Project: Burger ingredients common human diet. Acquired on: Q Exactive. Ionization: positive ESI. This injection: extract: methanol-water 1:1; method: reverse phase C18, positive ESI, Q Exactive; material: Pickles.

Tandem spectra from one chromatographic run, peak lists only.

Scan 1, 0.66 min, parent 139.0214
• 56.9654   60
• 76.9986   6
• 79.0215   10
• 86.0037   12
• 94.0734   5
• 107.0001   42
• 116.0054   78
• 122.0683   100
• 125.0107   5

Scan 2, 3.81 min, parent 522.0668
• 177.9922   9
• 205.9874   16
• 217.9886   4
• 233.9825   100
• 235.9982   5
• 251.9932   16
• 278.0087   36
• 306.0039   19
• 378.0247   14

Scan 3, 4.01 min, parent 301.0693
• 55.9270   5
• 74.0357   5
• 75.9022   5
• 112.9557   5
• 117.0547   21
• 146.0692   8
• 185.0425   81
• 301.0733   100

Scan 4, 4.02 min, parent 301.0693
• 51.0110   8
• 117.0549   19
• 146.0692   26
• 165.8469   9
• 185.0421   100
• 229.0734   12

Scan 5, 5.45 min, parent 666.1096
• 116.9637   6
• 143.9873   7
• 205.9875   4
• 217.9876   8
• 233.9824   100
• 234.0049   6
• 235.9986   6
• 251.9933   15
• 262.0143   5
• 278.0084   48
• 306.0030   22
• 378.0247   28
• 450.0452   15
• 522.0671   9

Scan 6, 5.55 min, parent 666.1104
• 70.0654   5
• 116.9636   5
• 143.9871   6
• 205.9874   8
• 217.9879   4
• 233.9824   100
• 235.9985   4
• 251.9927   15
• 262.0146   7
• 278.0089   43
• 306.0037   21
• 378.0251   30
• 450.0471   20
• 522.0673   10

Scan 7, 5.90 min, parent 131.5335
• 78.9992   5
• 79.0180   5
• 86.0967   4
• 87.0043   12
• 88.0044   100
• 97.0097   39
• 111.0203   4
• 113.9636   6
• 115.9642   25
• 116.9724   5

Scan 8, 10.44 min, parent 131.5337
• 78.9991   6
• 88.0044   100
• 97.0097   35
• 111.0204   7
• 115.9642   26

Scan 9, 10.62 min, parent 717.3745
• 91.8887   7
• 195.0997   8
• 221.1149   19
• 235.1295   6
• 333.2045   62
• 335.2201   85
• 369.1812   100
• 370.1841   5
• 371.1982   98

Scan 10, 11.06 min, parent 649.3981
• 170.9951   7
• 174.9903   5
• 185.0109   6
• 189.0057   10
• 233.0844   5
• 235.0982   4
• 237.0428   4
• 317.2074   5
• 335.1519   100
• 353.1616   17

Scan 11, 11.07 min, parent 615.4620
• 67.0279   6
• 118.8941   7
• 121.1581   7
• 147.0442   11
• 301.2133   15
• 315.1940   12
• 319.2249   100
• 323.2535   10
• 506.4089   7
• 547.3707   7

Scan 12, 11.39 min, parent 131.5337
• 78.9990   6
• 87.0042   7
• 88.0044   100
• 97.0097   39
• 111.0204   15
• 113.9640   4
• 115.9643   29
• 116.9720   4

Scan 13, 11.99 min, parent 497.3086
• 54.0849   3
• 57.0702   3
• 105.9720   2
• 185.0422   13
• 313.2742   14
• 436.3107   3
• 456.3185   15
• 497.3088   100

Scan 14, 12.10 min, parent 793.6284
• 81.0188   99
• 94.0266   32
• 108.0419   7
• 122.0578   9
• 136.0735   13
• 150.0896   14
• 164.1048   14
• 178.1208   16
• 192.1362   9
• 206.1148   5
• 206.1521   16
• 220.1670   8
• 221.1756   68
• 236.1621   19
• 248.1618   9
• 250.1783   100
• 266.1735   26
• 362.3073   9

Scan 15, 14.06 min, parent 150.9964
• 68.9431   6
• 77.9990   25
• 87.0042   100
• 89.0084   13
• 96.0093   6
• 98.0137   51
• 100.0245   8
• 110.0087   6
• 110.0202   17
• 112.9669   32
• 113.9638   55
• 128.0194   21
• 131.9744   16

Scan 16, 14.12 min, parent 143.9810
• 56.9654   15
• 61.0077   4
• 61.9283   5
• 70.0130   41
• 79.0182   100
• 80.0162   7
• 82.0227   4
• 88.0233   32
• 91.0279   14
• 102.9543   6
• 120.9650   29
